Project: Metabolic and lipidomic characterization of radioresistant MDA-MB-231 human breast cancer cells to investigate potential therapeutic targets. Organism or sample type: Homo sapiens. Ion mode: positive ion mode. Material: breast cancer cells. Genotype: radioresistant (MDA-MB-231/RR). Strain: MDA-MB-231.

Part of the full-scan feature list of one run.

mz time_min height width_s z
609.2 1.42 3.0e4 5 -
1008.8 1.42 2.5e4 1 -
831.8 1.42 2.3e4 7 -
824.7 1.42 1.9e4 5 -
776.5 1.42 1.9e4 2 1
986.5 1.42 1.8e4 4 -
759.1 1.42 3.1e4 3 -
595.7 1.42 2.1e4 10 -
770.4 1.42 1.8e4 6 -
579.8 1.42 1.8e4 3 -
986.7 1.42 1.6e4 1 -
895.7 1.43 2.8e4 2 -
1035.4 1.43 2.7e4 2 -
831.4 1.43 2.6e4 2 -
612.8 1.43 2.4e4 5 -
1168.9 1.43 1.8e4 3 -
626.1 1.43 1.7e4 5 -
1085.7 1.43 1.6e4 2 -
1034.1 1.43 2.3e4 3 -
641.6 1.43 2.2e4 15 -
607.7 1.43 1.8e4 6 -
585.2 1.43 2.8e4 4 1
768.5 1.43 2.7e4 10 -
592.1 1.43 2.5e4 3 -
808.6 1.43 2.4e4 7 -
960.2 1.43 2.2e4 1 -
1032.7 1.43 1.8e4 3 -
750.2 1.43 1.7e4 4 -
585.4 1.43 2.3e4 1 -
1027.3 1.43 2.2e4 2 1
810.7 1.43 2.1e4 2 1
985.9 1.43 1.7e4 4 -
826.7 1.43 1.7e4 2 -
537.3 1.43 1.7e4 4 -
625.0 1.44 2.4e4 12 -
522.8 1.44 2.3e4 2 -
823.3 1.44 2.1e4 6 -
779.9 1.44 1.9e4 1 -
590.7 1.44 1.7e4 9 -
614.9 1.44 2.5e4 3 -
1014.6 1.44 2.1e4 3 -
1008.0 1.44 1.8e4 4 -
522.2 1.44 1.7e4 3 -
792.4 1.44 2.9e4 2 -
798.7 1.44 2.4e4 7 -
613.2 1.44 2.0e4 5 -
826.4 1.44 1.8e4 4 -
1009.8 1.44 3.0e4 2 -
799.2 1.44 2.5e4 9 -
639.9 1.44 2.2e4 3 -
783.5 1.44 2.0e4 9 -
836.1 1.44 1.7e4 4 -
747.8 1.44 1.7e4 1 -
591.8 1.44 1.6e4 5 -
815.1 1.44 3.1e4 20 -
532.5 1.44 2.9e4 1 -
821.2 1.44 2.3e4 5 -
1037.4 1.44 2.0e4 6 1
797.7 1.44 1.8e4 4 -
688.4 1.44 1.7e4 1 -
703.5 1.45 2.4e4 5 -
748.5 1.45 2.2e4 12 -
1169.4 1.45 1.9e4 6 -
1072.4 1.45 1.8e4 2 -
806.6 1.45 1.8e4 1 -
826.0 1.45 1.7e4 7 -
720.1 1.45 3.0e4 3 -
1033.5 1.45 2.2e4 11 -
1041.0 1.45 1.9e4 4 -
792.7 1.45 1.7e4 4 -
564.2 1.45 1.9e4 1 -
685.1 1.45 1.7e4 4 -
1169.3 1.45 1.7e4 2 -
733.6 1.45 3.0e4 6 -
783.4 1.45 2.7e4 12 -
759.9 1.45 2.6e4 1 -
730.5 1.45 2.1e4 3 1
594.0 1.45 2.7e4 10 -
822.0 1.45 2.1e4 13 -
640.9 1.45 1.9e4 3 -
769.4 1.45 1.8e4 5 1
734.1 1.45 1.8e4 1 -
707.5 1.45 1.7e4 2 -
796.4 1.46 2.4e4 6 -
758.1 1.46 2.3e4 1 -
793.3 1.46 1.8e4 10 -
685.0 1.46 1.8e4 2 -
812.7 1.46 1.8e4 5 -
772.5 1.46 1.8e4 3 -
985.3 1.46 2.8e4 8 -
1042.6 1.46 2.5e4 6 -
791.2 1.46 2.4e4 5 -
822.7 1.46 2.4e4 8 -
790.7 1.46 1.9e4 4 -
1015.6 1.46 1.9e4 2 -
924.5 1.46 1.8e4 1 -
825.6 1.46 1.8e4 6 -
531.6 1.46 1.7e4 1 -
533.1 1.46 1.7e4 5 -
718.5 1.46 2.5e4 6 -
585.4 1.46 2.1e4 2 1
575.9 1.46 2.0e4 11 -
780.3 1.46 2.1e4 8 -
775.4 1.46 2.0e4 6 -
1015.3 1.46 1.7e4 3 -
521.4 1.46 1.7e4 3 -
1013.7 1.46 3.0e4 2 -
818.1 1.46 2.6e4 4 -
624.8 1.46 2.6e4 10 -
734.9 1.46 2.2e4 1 -
831.9 1.46 2.1e4 3 -
829.0 1.46 1.7e4 8 -
704.8 1.47 2.2e4 4 -
590.6 1.47 2.1e4 9 -
768.8 1.47 2.1e4 1 -
773.3 1.47 1.9e4 7 -
764.3 1.47 1.8e4 3 -
706.8 1.47 1.7e4 4 -
816.8 1.47 3.0e4 13 -
564.1 1.47 1.9e4 3 -
533.2 1.47 1.8e4 10 -
799.7 1.47 3.0e4 4 -
782.6 1.47 2.7e4 5 -
721.4 1.47 2.6e4 6 -
706.6 1.47 2.4e4 5 -
623.7 1.47 1.9e4 3 -
746.5 1.47 3.2e4 4 -
744.5 1.47 2.3e4 7 -
877.6 1.47 2.0e4 1 1
607.8 1.47 2.0e4 4 -
596.2 1.47 1.9e4 6 1
684.0 1.47 1.8e4 3 -
622.7 1.47 1.8e4 9 -
806.4 1.47 1.7e4 3 -
772.8 1.47 1.7e4 2 -
768.4 1.47 3.2e4 4 -
585.0 1.47 3.0e4 2 -
734.1 1.47 2.3e4 3 -
641.1 1.47 2.1e4 14 -
480.7 1.47 1.8e4 4 -
623.1 1.47 1.8e4 7 -
581.1 1.47 1.7e4 5 -
831.0 1.47 1.7e4 3 -
1059.4 1.47 1.7e4 3 1
1072.4 1.47 1.7e4 3 -
608.9 1.48 3.0e4 1 -
763.2 1.48 2.5e4 6 -
1168.3 1.48 2.1e4 8 -
639.1 1.48 1.8e4 4 -
1008.4 1.48 1.8e4 3 -
628.2 1.48 1.8e4 3 -
785.2 1.48 2.8e4 1 -
813.3 1.48 2.1e4 11 -
896.2 1.48 2.1e4 9 -
835.5 1.48 1.9e4 3 -
1008.8 1.48 3.0e4 3 -
832.6 1.48 2.4e4 9 -
824.3 1.48 2.4e4 5 -
1037.2 1.48 2.4e4 8 -
1034.4 1.48 2.3e4 2 -
744.4 1.48 2.1e4 10 -
735.6 1.48 1.9e4 6 -
1068.7 1.48 2.8e4 1 -
704.4 1.48 2.2e4 13 -
721.6 1.48 1.8e4 1 -
774.6 1.48 3.2e4 6 -
576.6 1.48 2.5e4 4 -
832.4 1.48 2.3e4 8 -
780.6 1.48 2.1e4 4 -
600.6 1.48 2.0e4 9 -
944.0 1.48 1.9e4 6 -
1040.3 1.48 1.7e4 4 1
687.6 1.48 1.7e4 8 -
748.4 1.49 2.2e4 5 -
608.1 1.49 1.9e4 2 -
1014.9 1.49 1.7e4 2 -
1032.3 1.49 1.7e4 2 -
612.9 1.49 2.7e4 6 1
622.9 1.49 2.6e4 4 -
833.1 1.49 2.4e4 9 -
806.5 1.49 2.4e4 7 -
718.4 1.49 2.3e4 3 -
611.9 1.49 2.1e4 13 -
686.2 1.49 2.0e4 1 -
684.1 1.49 1.8e4 4 -
808.1 1.49 1.8e4 2 -
627.7 1.49 1.6e4 3 -
593.9 1.49 2.9e4 8 -
508.6 1.49 2.7e4 4 -
614.9 1.49 2.1e4 9 -
706.4 1.49 2.1e4 3 -
744.6 1.49 1.9e4 1 -
763.6 1.49 1.7e4 3 -
735.2 1.49 1.6e4 2 -
1024.9 1.49 1.6e4 2 1
578.9 1.49 2.9e4 3 1
606.9 1.49 2.0e4 9 -
734.6 1.49 3.2e4 8 -
794.3 1.49 2.3e4 8 -
825.1 1.49 2.1e4 6 -
